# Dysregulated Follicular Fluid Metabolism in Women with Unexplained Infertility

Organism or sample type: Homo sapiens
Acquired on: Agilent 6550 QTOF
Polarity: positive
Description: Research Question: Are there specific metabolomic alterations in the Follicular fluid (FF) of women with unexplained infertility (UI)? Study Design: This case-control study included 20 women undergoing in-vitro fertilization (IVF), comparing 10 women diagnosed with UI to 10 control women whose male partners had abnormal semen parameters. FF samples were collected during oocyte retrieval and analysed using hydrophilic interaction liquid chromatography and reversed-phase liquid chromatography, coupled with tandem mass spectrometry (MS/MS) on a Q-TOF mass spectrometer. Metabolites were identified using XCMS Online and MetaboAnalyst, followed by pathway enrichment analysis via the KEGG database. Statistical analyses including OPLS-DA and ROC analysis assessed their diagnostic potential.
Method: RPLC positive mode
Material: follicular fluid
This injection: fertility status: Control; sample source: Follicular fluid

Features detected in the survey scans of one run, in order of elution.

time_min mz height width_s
21.52 239.026 6.8e2 10
21.52 282.079 5.8e2 72
21.52 542.585 3.1e2 24
21.52 286.931 2.9e2 11
21.52 313.270 2.7e2 8
21.53 141.036 8.0e2 11
21.53 157.972 6.4e2 50
21.53 167.140 4.5e2 17
21.53 235.091 4.2e2 29
21.53 370.711 3.7e2 14
21.53 418.657 3.6e2 38
21.53 145.998 3.0e2 10
21.59 137.035 1.1e3 10
21.59 165.051 7.7e2 23
21.59 147.946 4.3e2 23
21.59 320.895 4.0e2 13
21.59 241.008 3.5e2 13
21.59 238.099 3.4e2 20
21.59 429.367 3.0e2 12
21.59 211.129 3.0e2 12
21.60 129.969 5.8e2 47
21.60 188.066 5.7e2 31
21.60 107.024 5.6e2 13
21.60 111.967 4.3e2 14
21.60 334.018 4.1e2 29
21.60 191.101 4.0e2 12
21.60 116.970 3.6e2 12
21.62 215.013 4.5e2 7
21.62 219.017 3.4e2 27
21.64 211.083 6.8e2 55
21.64 203.047 6.6e2 32
21.64 281.243 4.6e2 23
21.64 102.969 3.2e2 12
21.64 115.979 3.1e2 16
21.67 153.053 6.9e2 18
21.67 124.074 5.5e2 12
21.67 238.067 5.0e2 18
21.67 165.062 4.8e2 16
21.67 334.945 4.4e2 45
21.67 237.061 4.3e2 14
21.67 143.958 3.8e2 9
21.68 112.976 1.5e3 103
21.68 120.052 8.5e2 12
21.68 239.012 6.9e2 9
21.68 126.055 5.3e2 29
21.68 100.955 5.1e2 16
21.68 256.969 4.8e2 35
21.68 147.980 4.1e2 34
21.68 135.965 4.0e2 6
21.70 112.967 8.8e2 38
21.70 158.070 5.7e2 31
21.70 207.060 5.7e2 23
21.70 150.088 4.8e2 34
21.70 150.072 4.7e2 13
21.70 126.966 3.5e2 25
21.70 253.213 3.4e2 23
21.70 236.145 3.4e2 27
21.74 189.018 9.5e2 10
21.74 154.988 5.8e2 23
21.74 178.105 4.4e2 23
21.74 199.974 3.9e2 27
21.79 181.082 7.6e2 8
21.79 155.068 6.5e2 63
21.79 231.081 6.4e2 49
21.79 195.004 4.6e2 44
21.79 128.141 4.5e2 17
21.81 215.087 8.4e2 26
21.81 101.078 5.9e2 25
21.81 149.941 5.3e2 63
21.81 242.869 4.3e2 26
21.81 261.127 4.2e2 29
21.81 510.833 3.9e2 63
21.81 197.115 3.0e2 21
21.81 216.022 3.0e2 12
21.82 181.063 1.3e3 30
21.82 165.055 9.5e2 16
21.82 183.099 5.9e2 58
21.82 107.024 5.3e2 11
21.82 190.123 5.2e2 44
21.82 100.051 5.1e2 8
21.82 213.067 4.5e2 19
21.82 362.696 3.6e2 24
21.82 138.024 3.4e2 33
21.82 189.086 3.2e2 16
21.82 285.294 2.7e2 18
21.84 201.101 7.0e2 23
21.84 189.064 4.6e2 12
21.84 196.860 3.6e2 11
21.84 148.094 3.4e2 10
21.84 370.351 2.9e2 17
21.84 391.277 2.7e2 10
21.87 173.049 1.4e3 108
21.87 201.000 5.4e2 35
21.87 378.937 3.3e2 22
21.89 127.977 5.6e2 33
21.89 106.084 5.3e2 14
21.89 258.925 4.4e2 16
21.89 148.002 4.0e2 13
21.90 420.654 4.4e2 23
21.90 120.030 4.2e2 22
21.90 310.306 3.7e2 12
21.90 182.062 3.7e2 24
21.90 594.528 3.3e2 15
21.96 128.073 1.0e3 15
21.96 174.072 4.7e2 18
21.96 438.834 3.4e2 15
21.96 175.993 3.1e2 17
21.98 173.010 9.6e2 75
21.98 146.059 8.1e2 18
21.98 130.085 7.2e2 103
21.98 262.927 5.6e2 62
21.98 128.948 5.4e2 25
21.98 165.016 5.3e2 75
21.98 149.997 4.7e2 8
21.98 109.026 4.7e2 32
21.98 103.954 3.2e2 11
22.00 171.058 7.3e2 50
22.00 146.089 5.2e2 12
22.00 236.065 4.8e2 10
22.00 542.587 3.7e2 8
22.00 300.961 3.7e2 36
22.00 147.112 3.6e2 17
22.00 300.828 2.9e2 13
22.01 127.084 5.6e2 25
22.01 231.050 5.0e2 11
22.01 237.065 4.8e2 22
22.01 213.070 4.1e2 13
22.01 207.135 4.1e2 13
22.01 285.055 3.3e2 30
22.01 212.067 3.3e2 12
22.01 370.712 2.7e2 27
22.03 119.058 8.7e2 13
22.03 165.051 6.8e2 27
22.03 165.062 6.5e2 30
22.03 169.049 6.4e2 46
22.03 281.089 4.9e2 23
22.03 219.095 4.4e2 33
22.03 188.008 4.3e2 36
22.03 334.945 4.2e2 31
22.03 241.952 4.0e2 33
22.07 181.120 5.2e2 74
22.07 269.059 4.7e2 23
22.07 313.270 3.7e2 11
22.07 312.770 3.6e2 16
22.07 234.075 3.2e2 6
22.09 153.053 6.4e2 30
22.09 119.566 4.5e2 18
22.09 143.957 3.8e2 14
22.09 182.078 3.7e2 15
22.10 137.035 1.1e3 37
22.10 134.059 6.0e2 41
22.10 174.110 5.8e2 151
22.10 166.084 5.0e2 90
22.10 196.065 4.9e2 29
22.10 478.613 4.4e2 45
22.10 219.112 4.0e2 20
22.10 100.531 3.6e2 10
22.10 254.083 3.4e2 11
22.10 279.227 3.2e2 21
22.15 229.009 5.1e2 61
22.15 100.955 4.8e2 16
22.15 190.122 4.3e2 17
22.15 320.895 4.2e2 30
22.15 147.981 4.1e2 11
22.15 328.954 3.6e2 22
22.15 285.294 3.3e2 17
22.17 128.057 1.1e3 58
22.17 150.088 5.3e2 20
22.17 103.053 4.8e2 26
22.17 154.130 4.4e2 13
22.17 482.629 4.3e2 14
22.17 114.946 3.5e2 12
22.19 112.966 8.6e2 13
22.19 215.083 5.7e2 16
22.19 246.075 4.9e2 44
22.19 362.859 4.4e2 5
22.19 261.127 4.2e2 7
22.19 115.957 3.6e2 53
22.19 249.979 3.6e2 14
22.20 118.063 7.7e2 80
22.20 117.068 5.5e2 7
22.20 256.968 5.4e2 28
22.20 174.109 4.5e2 42
22.20 160.094 4.1e2 79
22.20 129.089 3.2e2 12
22.20 119.548 2.7e2 12
22.24 205.043 5.8e2 41
22.24 201.097 5.6e2 6
22.24 126.053 5.0e2 21
22.24 120.100 4.8e2 28
22.24 177.125 3.4e2 11
22.24 163.110 3.4e2 12
22.27 120.088 9.7e2 35
22.27 114.056 5.1e2 17
22.27 160.971 5.1e2 20
22.27 131.049 3.5e2 38
22.27 360.863 2.9e2 18
22.31 196.860 5.5e2 19
22.31 116.972 3.9e2 24
22.36 252.797 3.9e2 51
